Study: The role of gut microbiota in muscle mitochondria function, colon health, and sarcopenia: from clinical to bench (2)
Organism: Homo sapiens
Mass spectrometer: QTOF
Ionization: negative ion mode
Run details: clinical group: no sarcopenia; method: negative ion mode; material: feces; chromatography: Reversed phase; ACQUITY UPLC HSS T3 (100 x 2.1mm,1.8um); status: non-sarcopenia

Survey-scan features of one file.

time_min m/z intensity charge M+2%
2.06 538.155 5.7e2 - -
2.06 382.041 5.3e2 - -
2.06 334.010 5.1e2 - -
2.06 573.127 4.4e2 - -
2.06 370.992 4.4e2 - -
2.06 292.028 3.0e2 - -
2.07 120.902 3.0e2 - -
2.08 192.067 6.5e2 - -
2.08 981.016 4.0e2 - -
2.08 346.161 6.7e2 - -
2.08 97.961 3.3e2 - -
2.10 223.846 6.4e2 - -
2.10 187.861 6.4e2 - -
2.10 251.103 5.2e2 - -
2.10 283.264 3.3e2 - -
2.11 227.903 4.4e2 - -
2.11 186.883 3.5e2 - -
2.12 227.103 8.0e2 - -
2.12 188.986 5.3e2 - -
2.12 511.214 5.0e2 - -
2.12 197.903 3.9e2 - -
2.13 245.114 1.5e3 - -
2.13 130.087 3.8e2 - -
2.13 209.948 6.5e2 - -
2.13 243.897 6.5e2 - -
2.13 195.933 5.1e2 - -
2.13 222.952 5.1e2 - -
2.13 269.066 4.4e2 - -
2.13 186.856 3.8e2 - -
2.14 184.884 5.0e2 - -
2.14 278.114 4.8e2 - -
2.14 294.044 4.7e2 - -
2.15 201.889 7.1e2 - -
2.15 373.172 6.0e2 - -
2.16 243.918 4.4e2 - -
2.16 214.880 3.5e2 - -
2.16 157.863 3.3e2 - -
2.17 117.056 9.3e2 - -
2.17 241.919 5.1e2 - -
2.18 170.884 6.5e2 - -
2.18 97.961 3.4e2 - -
2.18 221.093 7.0e2 - -
2.18 245.896 4.8e2 - -
2.18 346.161 4.2e2 - -
2.18 983.990 2.6e2 - -
2.18 181.051 2.3e2 - -
2.19 168.887 9.8e2 - -
2.19 329.182 4.9e2 - -
2.19 269.114 4.2e2 - -
2.20 387.188 3.8e2 - -
2.20 302.172 3.7e2 - -
2.20 185.875 3.3e2 - -
2.20 227.931 2.5e2 - -
2.22 130.943 3.9e2 - -
2.22 124.891 3.1e2 - -
2.23 145.862 3.8e2 - -
2.24 210.900 4.0e2 - -
2.24 176.038 3.9e2 - -
2.24 119.037 3.2e2 - -
2.25 344.181 7.7e2 - -
2.25 139.040 4.5e2 - -
2.25 115.041 3.2e2 - -
2.26 265.119 5.6e2 - -
2.26 203.886 5.5e2 - -
2.26 235.108 3.4e2 - -
2.27 153.019 5.1e2 - -
2.27 472.158 6.4e2 - -
2.27 262.986 5.2e2 - -
2.27 415.182 2.8e2 - -
2.28 166.866 3.2e2 - -
2.29 243.896 4.6e2 - -
2.29 265.901 3.7e2 - -
2.30 254.949 3.2e2 - -
2.31 184.061 1.1e3 - -
2.31 254.067 6.8e2 - -
2.31 330.167 5.5e2 - -
2.31 263.904 4.9e2 - -
2.31 387.188 4.7e2 - -
2.31 167.909 2.8e2 - -
2.32 316.151 6.3e2 - -
2.32 139.872 2.5e2 - -
2.32 233.012 4.4e2 - -
2.32 181.839 3.6e2 - -
2.32 255.935 2.8e2 - -
2.33 227.140 1.2e3 - -
2.33 453.198 6.0e2 - -
2.33 180.831 2.7e2 - -
2.34 424.084 3.9e2 - -
2.35 109.030 5.5e2 - -
2.35 146.025 5.4e2 - -
2.36 388.171 1.0e3 - -
2.36 206.046 8.8e2 - -
2.36 374.156 6.5e2 - -
2.36 207.108 5.2e2 - -
2.36 144.045 4.4e2 - -
2.36 273.893 4.0e2 - -
2.37 137.025 1.5e3 - -
2.37 168.030 4.8e2 - -
2.37 116.051 6.8e2 - -
2.38 127.871 9.7e2 - -
2.39 291.979 7.6e2 - -
2.40 330.166 6.3e2 - -
2.40 153.056 4.5e2 - -
2.41 101.061 8.0e2 - -
2.41 83.051 7.1e2 - -
2.41 269.914 6.5e2 - -
2.42 131.071 1.2e3 - -
2.42 167.034 3.9e2 - -
2.42 153.019 3.5e2 - -
2.42 342.130 4.2e2 - -
2.42 189.858 4.1e2 - -
2.42 173.081 3.5e2 - -
2.43 279.098 6.7e2 - -
2.43 329.087 3.7e2 - -
2.43 261.089 3.5e2 - -
2.44 305.033 1.1e3 - -
2.44 189.076 4.7e2 - -
2.44 220.847 3.2e2 - -
2.44 254.949 3.0e2 - -
2.44 227.904 3.0e2 - -
2.45 165.056 1.5e3 - -
2.45 255.936 4.2e2 - -
2.45 124.891 3.0e2 - -
2.45 99.926 2.7e2 - -
2.46 177.845 6.8e2 - -
2.46 269.066 6.2e2 - -
2.46 97.960 3.2e2 - -
2.47 149.918 3.1e2 - -
2.47 255.232 3.0e2 - -
2.47 119.037 2.9e2 - -
2.47 184.884 4.5e2 - -
2.47 668.288 3.0e2 - -
2.48 181.050 6.8e2 - -
2.48 291.988 4.5e2 - -
2.49 203.833 3.9e2 - -
2.49 208.930 2.7e2 - -
2.50 210.041 4.2e2 - -
2.50 214.880 2.8e2 - -
2.51 222.077 6.2e2 - -
2.51 293.150 5.7e2 - -
2.51 195.772 4.4e2 - -
2.51 981.016 3.7e2 - -
2.51 1036.993 2.5e2 - -
2.52 367.012 6.2e2 - -
2.52 357.081 5.3e2 - -
2.52 180.831 4.2e2 - -
2.52 231.087 4.0e2 - -
2.53 144.045 1.1e3 - -
2.53 190.054 4.7e2 - -
2.53 360.140 3.4e2 - -
2.53 983.991 2.8e2 - -
2.54 107.051 1.1e3 - -
2.54 247.910 7.0e2 - -
2.54 252.978 6.0e2 - -
2.54 263.904 3.6e2 - -
2.54 350.135 3.4e2 - -
2.54 268.953 3.3e2 - -
2.55 211.933 8.6e2 - -
2.55 188.035 6.3e2 - -
2.55 139.040 4.8e2 - -
2.55 331.868 4.7e2 - -
2.55 87.010 3.7e2 - -
2.55 307.894 3.6e2 - -
2.56 329.871 1.4e3 - -
2.56 167.035 1.1e3 - -
2.56 249.907 5.2e2 - -
2.56 295.894 5.2e2 - -
2.56 95.014 4.9e2 - -
2.56 427.182 3.5e2 - -
2.57 283.035 1.0e3 - -
2.57 393.118 8.3e2 - -
2.57 263.140 6.0e2 - -
2.57 247.059 1.4e3 - -
2.57 270.061 1.4e3 - -
2.57 345.025 1.2e3 - -
2.57 473.142 1.1e3 - -
2.57 310.054 1.0e3 - -
2.57 221.068 9.3e2 - -
2.57 326.019 8.4e2 - -
2.57 355.139 7.2e2 - -
2.57 449.144 7.2e2 - -
2.57 360.991 4.3e2 - -
2.57 314.971 4.2e2 - -
2.57 315.975 3.7e2 - -
2.57 285.032 3.5e2 - -
2.58 389.912 1.3e3 - -
2.58 367.982 1.1e3 - -
2.58 288.072 9.4e2 - -
2.58 323.045 7.3e2 - -
2.58 353.934 4.7e2 - -
2.58 299.001 4.5e2 - -
2.58 375.955 4.0e2 - -
2.58 376.961 3.7e2 - -
2.60 324.022 9.0e2 - -
2.60 189.076 5.8e2 - -
2.62 190.037 9.3e2 - -
2.62 326.039 4.0e2 - -
2.62 194.956 2.6e2 - -
2.63 394.161 4.2e2 - -
2.64 241.071 7.5e2 - -
